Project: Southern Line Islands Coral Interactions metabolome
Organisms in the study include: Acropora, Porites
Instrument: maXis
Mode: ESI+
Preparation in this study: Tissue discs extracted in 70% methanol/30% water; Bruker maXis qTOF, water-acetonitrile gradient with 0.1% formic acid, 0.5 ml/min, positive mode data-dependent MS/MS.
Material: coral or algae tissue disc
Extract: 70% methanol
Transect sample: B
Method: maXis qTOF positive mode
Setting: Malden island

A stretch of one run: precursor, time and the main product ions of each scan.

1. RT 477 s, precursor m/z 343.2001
M/Z;height
97.0625;551
104.9949;448
105.0684;999
117.0670;458
123.0850;458
125.1405;489
133.1039;500
135.1217;427
141.0715;520
145.1075;645
153.0160;427
165.0206;697
179.1398;479
183.0325;458
184.1262;448
197.1333;437
205.0469;489
207.0439;437
211.1045;458
224.0291;448
231.0906;541
240.2270;448
247.1416;489
248.1470;551
263.0919;458
265.1523;541
273.1718;500
327.2196;448

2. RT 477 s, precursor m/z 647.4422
M/Z;height
133.0223;107
133.0889;122
165.0863;117
165.1254;148
177.1266;117
203.0624;109
209.0793;109
211.1508;136
213.0755;112
230.9272;107
237.1630;107
239.1718;112
254.0732;109
287.0919;122
288.2870;117
293.1227;119
295.1092;107
306.1309;107
327.2148;250
343.1914;999
344.1985;394
345.2015;297
349.2163;146
361.1317;126
361.2024;333
363.1997;119
378.1512;107
645.2579;126

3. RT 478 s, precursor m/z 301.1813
M/Z;height
105.0663;543
107.0845;776
118.0652;398
119.0848;999
121.1014;504
123.0784;369
127.0782;514
128.0583;398
129.0648;388
135.0800;485
135.1217;417
140.9840;475
143.0904;485
144.0419;417
145.0134;378
157.1025;427
161.0233;417
176.1132;388
182.9102;504
195.9140;378
204.1700;437
210.9195;388
223.0650;534
239.1534;437
245.0964;378
258.2045;398
285.1493;417
297.9745;378

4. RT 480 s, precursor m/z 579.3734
M/Z;height
170.0750;61
174.1063;64
181.0897;65
222.1622;64
223.1281;74
251.1268;74
252.1669;65
254.2445;63
261.1681;71
267.1320;71
279.1584;61
281.2106;90
299.0887;71
299.1551;102
301.1784;999
302.1379;61
302.1761;330
303.1876;65
305.1253;63
340.3522;76
347.2876;72
359.2207;68
373.2256;71
420.3105;67
504.3732;63
576.4037;65
576.8776;67
577.3691;81

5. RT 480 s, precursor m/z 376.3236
M/Z;height
105.0704;377
112.0897;394
112.9901;430
130.9848;447
131.0031;333
147.1133;368
149.0120;386
163.1416;535
168.7952;421
185.1295;350
188.9293;350
189.1372;342
193.0772;430
199.1477;368
201.1638;368
207.1327;421
261.1443;421
285.1762;421
317.1313;342
317.2057;403
318.1529;368
331.2137;456
343.1896;999
344.2085;430
349.1930;324
353.2325;342
371.2217;570
372.2319;394

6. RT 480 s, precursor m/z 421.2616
M/Z;height
97.0782;353
118.9210;327
121.0598;465
143.0666;413
153.0554;999
182.1035;388
190.1431;474
207.1298;491
220.1525;362
235.1322;568
237.1814;336
243.0597;448
249.1042;344
250.0947;344
266.9834;362
267.1200;336
267.1663;344
289.1832;344
293.1431;396
307.1587;379
307.1905;388
339.2855;353
344.1937;448
363.2225;362
364.1411;344
373.2627;379
405.2323;379
419.2735;818

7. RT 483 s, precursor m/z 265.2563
M/Z;height
98.9895;250
108.0782;306
109.1007;999
116.9690;266
125.0979;306
131.0393;362
133.0289;354
135.1168;717
136.0601;322
139.0057;362
149.1405;266
154.9864;322
165.0765;459
178.9743;234
189.0247;354
193.1986;322
213.0548;306
231.8457;354
235.1226;306
255.0762;346
259.1292;266
262.0981;137

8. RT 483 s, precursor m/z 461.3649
M/Z;height
153.0869;451
165.0877;556
165.1584;354
190.1263;419
191.0468;354
191.1128;354
196.9570;419
223.7578;354
239.0853;395
257.1120;830
270.0715;362
284.1482;395
292.2300;427
319.1471;419
335.2168;411
343.1871;500
349.2110;572
350.2569;451
351.1396;362
351.2186;403
403.2797;395
443.3031;362
453.2141;387
459.2365;556
459.2679;443
459.3042;637
459.3488;999
461.3685;669

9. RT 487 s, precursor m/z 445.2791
M/Z;height
109.0988;549
130.0708;612
131.0829;575
160.0701;537
165.1613;462
181.0148;737
222.1268;512
225.0732;537
229.9424;450
247.1386;512
274.1729;612
281.1006;575
301.2233;462
345.1805;462
353.2739;462
355.8936;575
361.1924;450
363.2075;450
375.2284;524
376.3171;662
389.2857;600
401.2557;512
402.2416;487
415.1851;450
430.2806;724
443.2428;562
443.2916;462
443.3294;999

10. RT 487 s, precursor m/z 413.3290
M/Z;height
96.0905;452
125.0604;290
133.0981;270
146.1084;270
153.0626;283
153.1266;364
164.1168;364
164.1627;263
173.1282;297
177.1078;317
186.1465;297
193.1216;304
197.9306;283
210.1168;304
211.0786;283
283.3073;317
304.1632;378
313.1918;351
338.2051;358
349.2080;304
363.2986;270
369.2108;999
371.2361;520
375.2234;270
378.2985;358
389.2271;344
397.2272;358
413.3255;351

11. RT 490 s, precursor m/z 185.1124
M/Z;height
91.0546;400
98.9673;999
99.9645;452
100.9660;473
107.0856;326
110.9738;294
116.9500;421
116.9759;305
117.0663;494
119.0797;294
126.9708;526
127.9730;400
133.0500;536
139.0015;284
141.9501;400
142.9645;547
144.0971;431
145.0615;379
147.0942;558
152.0671;610
153.9727;189
163.0783;347
169.0930;116
170.0598;484
172.9844;473
175.0296;368

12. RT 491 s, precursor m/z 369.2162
M/Z;height
119.0903;341
121.1035;349
139.0105;504
144.0585;398
149.1285;317
159.0693;398
161.0964;390
173.0887;357
177.1235;373
177.1685;333
182.1115;438
206.0454;325
211.0581;414
212.0742;317
220.0785;373
221.0852;317
224.1333;431
229.0737;325
233.0801;999
235.0679;349
260.1300;349
301.1469;398
309.1433;414
310.0118;317
330.2361;349
333.1796;341
350.1753;341
367.2051;390

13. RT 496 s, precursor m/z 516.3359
M/Z;height
102.9391;354
111.0846;354
121.1035;346
174.1219;385
184.0747;370
197.0856;409
209.2375;346
247.1070;346
248.1236;999
266.1423;677
275.1027;417
277.1532;440
287.1051;346
290.8132;378
295.1397;370
301.1573;378
315.9872;346
341.0472;401
363.2449;346
365.2050;574
403.3190;440
448.2917;448
455.3972;354
456.3105;472
475.3896;480
480.4150;417
514.3086;456
516.3312;967

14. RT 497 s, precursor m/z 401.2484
M/Z;height
50.9910;482
109.0634;611
112.9912;494
123.0460;646
156.1037;576
164.0784;576
165.0589;529
175.0872;482
183.0986;599
184.0424;517
186.1029;540
187.1116;517
197.1332;482
231.0270;470
240.0679;458
259.1584;623
272.1529;599
275.0863;635
281.2072;540
289.7859;482
297.2211;505
299.2240;917
309.0735;458
313.1985;623
317.2342;999
331.1991;470
332.9327;505
399.3054;635

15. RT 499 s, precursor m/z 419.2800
M/Z;height
123.0806;368
127.0737;326
139.0035;361
155.0079;999
155.0312;305
162.9891;264
167.0336;305
191.0773;264
209.9868;333
219.1318;305
228.8178;305
248.0623;291
254.1048;333
264.1711;270
277.1169;278
277.1765;395
290.2074;278
327.2447;326
334.1613;354
345.2061;312
348.1076;333
351.2264;458
355.2590;305
361.1731;291
373.2017;312
417.2999;430
417.3857;326
419.2767;923

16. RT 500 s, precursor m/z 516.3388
M/Z;height
107.0462;555
166.1012;500
166.1653;633
167.1056;599
179.0970;955
180.0038;555
202.1246;522
209.1109;500
212.9330;566
213.0696;566
248.1688;688
249.1071;566
249.1348;588
250.1228;599
251.1285;566
266.1331;977
307.1588;500
329.2278;544
331.2334;522
331.2588;544
342.1656;511
405.3121;500
455.0936;566
456.3090;633
457.3321;999
473.6858;566
499.4012;522
513.3207;533

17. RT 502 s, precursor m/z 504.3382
M/Z;height
83.0256;316
136.0485;322
159.1169;322
165.0843;316
168.9657;355
191.1404;342
209.0848;296
209.1280;434
218.2133;329
236.1265;342
237.1321;427
254.1553;309
271.1390;329
332.1786;342
355.2249;302
392.2002;480
444.3081;763
445.2902;533
445.3190;559
449.2317;302
453.2512;388
465.4436;309
467.3105;349
471.2412;316
501.3557;460
501.3875;999
502.2891;414
502.3962;375

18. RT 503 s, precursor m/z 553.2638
M/Z;height
127.0711;616
131.0824;588
137.0880;766
143.1423;670
164.0780;999
177.0913;602
177.1654;725
195.0980;575
205.0462;657
267.1256;588
280.8994;575
290.1680;657
291.1147;616
301.2037;985
302.8133;657
304.0198;588
365.2650;835
427.3239;684
450.1045;602
484.7118;889
487.3445;698
487.4719;588
504.4431;588
517.4402;725
532.1349;616
550.3580;876
551.2751;616
551.3524;972

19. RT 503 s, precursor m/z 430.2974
M/Z;height
98.9738;537
109.1047;746
123.0405;567
136.1133;596
149.1281;596
171.0336;686
171.1180;596
179.1099;656
205.1118;522
223.0673;522
295.1425;581
309.1286;701
319.1111;522
321.2408;612
331.2018;760
345.2088;656
347.8468;537
357.1888;671
357.2754;612
359.2343;656
364.1893;552
371.2653;612
373.3121;760
375.2160;999
413.1907;581
413.2959;596
428.1472;775
428.3243;612

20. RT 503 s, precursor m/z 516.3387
M/Z;height
109.0984;431
113.0582;450
137.0973;999
140.0705;500
193.0841;441
202.1184;705
213.0690;519
216.1158;460
220.1311;431
226.9394;519
239.0664;441
252.9664;421
266.1450;460
291.1317;431
317.1693;587
387.3158;421
389.2179;421
405.3512;754
426.3740;450
428.3202;500
429.3369;470
434.2059;470
444.4808;421
455.3917;607
456.2946;587
499.3845;450
505.3823;490
514.2532;529

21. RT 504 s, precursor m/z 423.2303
M/Z;height
90.0675;299
98.9855;275
99.0786;251
113.0587;257
121.1033;371
123.0430;263
123.0804;443
125.9899;299
135.1353;305
137.0998;275
155.0134;311
155.1078;335
184.8260;299
213.0722;311
213.1070;251
233.2038;317
251.0803;281
265.1842;323
279.1112;395
289.2475;257
291.2096;275
313.2057;431
335.1402;257
336.1685;251
349.1997;341
375.2069;257
421.2880;275
423.2245;999

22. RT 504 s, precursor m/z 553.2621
M/Z;height
161.1392;289
163.1540;314
201.1605;302
214.9910;276
226.0859;314
233.0701;295
251.0992;320
254.1170;283
273.0989;327
279.1611;320
282.3077;276
286.3094;302
288.9220;276
293.0949;276
305.7229;333
323.1811;276
342.0952;308
351.2229;346
364.1745;289
373.3010;308
379.2272;276
403.3065;283
423.2389;597
492.7246;327
493.2789;333
533.3345;308
551.3411;999
553.2587;829

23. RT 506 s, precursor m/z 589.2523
M/Z;height
97.1018;211
148.0805;220
153.0551;206
157.0950;211
163.1493;238
185.0456;202
209.1571;225
211.1364;225
236.1680;225
250.1734;243
255.0672;234
258.2462;280
286.3135;206
317.1810;220
349.1912;206
385.2751;229
387.2897;225
407.2301;211
421.2578;234
485.3929;321
487.3417;211
527.2080;220
527.2446;234
529.2285;486
587.2287;999
587.3589;266
587.3989;390
587.5865;215

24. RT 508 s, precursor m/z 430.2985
M/Z;height
112.9956;597
121.1014;482
124.1207;655
134.9830;471
135.0061;540
165.0513;471
165.0897;459
177.0257;643
237.0559;563
242.1484;689
247.1136;609
250.1137;471
260.8017;494
261.1072;494
283.0796;459
303.1262;482
310.1840;597
312.2133;505
312.3083;574
312.3400;574
315.1073;459
318.1691;999
319.1725;724
321.2278;551
375.3219;551
377.2231;494
414.3866;632
422.3248;459

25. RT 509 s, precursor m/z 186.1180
M/Z;height
98.9680;385
100.9239;268
114.9568;275
116.9736;999
119.0157;425
123.0851;440
128.9862;417
129.0762;252
130.9553;94
170.0829;401

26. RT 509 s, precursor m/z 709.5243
M/Z;height
155.0156;85
175.1326;57
198.1519;61
226.0716;60
237.1601;67
250.1794;77
266.1581;73
269.1060;59
300.0672;67
317.2024;59
323.1514;143
329.2355;75
333.2774;97
334.2854;65
357.1752;67
371.9957;60
372.2267;107
377.2433;999
377.9425;69
378.2447;460
379.2578;344
380.2694;57
433.2252;61
445.2843;62
571.4405;60
585.3118;60
707.4353;69
709.5204;66

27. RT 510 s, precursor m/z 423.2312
M/Z;height
121.0313;140
123.0784;173
125.1363;128
146.9853;128
147.0505;128
151.0737;161
155.0065;125
163.0678;128
165.0537;134
176.1026;233
191.1779;227
205.0782;146
216.1398;155
247.1196;134
270.2093;131
275.2745;158
277.1798;140
295.1929;298
309.2065;149
313.2048;361
331.2112;182
361.2072;277
371.2342;170
380.2130;137
393.2462;140
420.2761;152
421.2204;140
423.2249;999

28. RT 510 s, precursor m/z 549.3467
M/Z;height
96.0709;289
165.1305;333
167.1443;316
193.0847;516
225.0742;466
263.1241;344
265.0777;444
273.1684;311
275.1577;289
279.1151;278
284.2917;333
289.2609;305
309.1889;266
329.1413;305
339.1425;272
363.1817;361
377.2362;400
378.2449;272
423.2302;328
429.2899;283
434.2693;278
488.5065;300
489.3155;333
546.4056;289
547.3537;311
547.3869;672
547.4291;383
549.3403;999

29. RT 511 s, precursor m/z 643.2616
M/Z;height
133.0867;291
136.0953;272
153.1661;272
155.0173;509
157.0827;272
161.1266;339
173.1230;309
194.1298;297
207.1099;272
237.1908;321
249.1892;327
258.2758;297
288.9330;272
301.7245;327
305.2195;345
319.2331;285
333.2056;303
343.1609;381
369.1865;272
371.2198;285
377.2506;490
377.2967;279
407.3428;285
435.2741;309
537.2640;309
640.3984;315
641.4214;466
643.2527;999

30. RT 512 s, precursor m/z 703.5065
M/Z;height
117.0059;43
117.0877;40
140.9913;41
200.0983;41
281.0440;41
289.2206;45
319.2031;41
323.1481;67
355.2484;158
356.2520;79
361.2795;45
368.7782;52
371.2257;999
372.2284;352
373.2542;66
375.2185;63
379.2656;43
389.2360;171
390.1978;48
390.2372;107
391.2502;77
394.2657;43
435.2119;44
445.7718;43
560.3663;50
645.4658;50
700.5437;45
701.5015;65
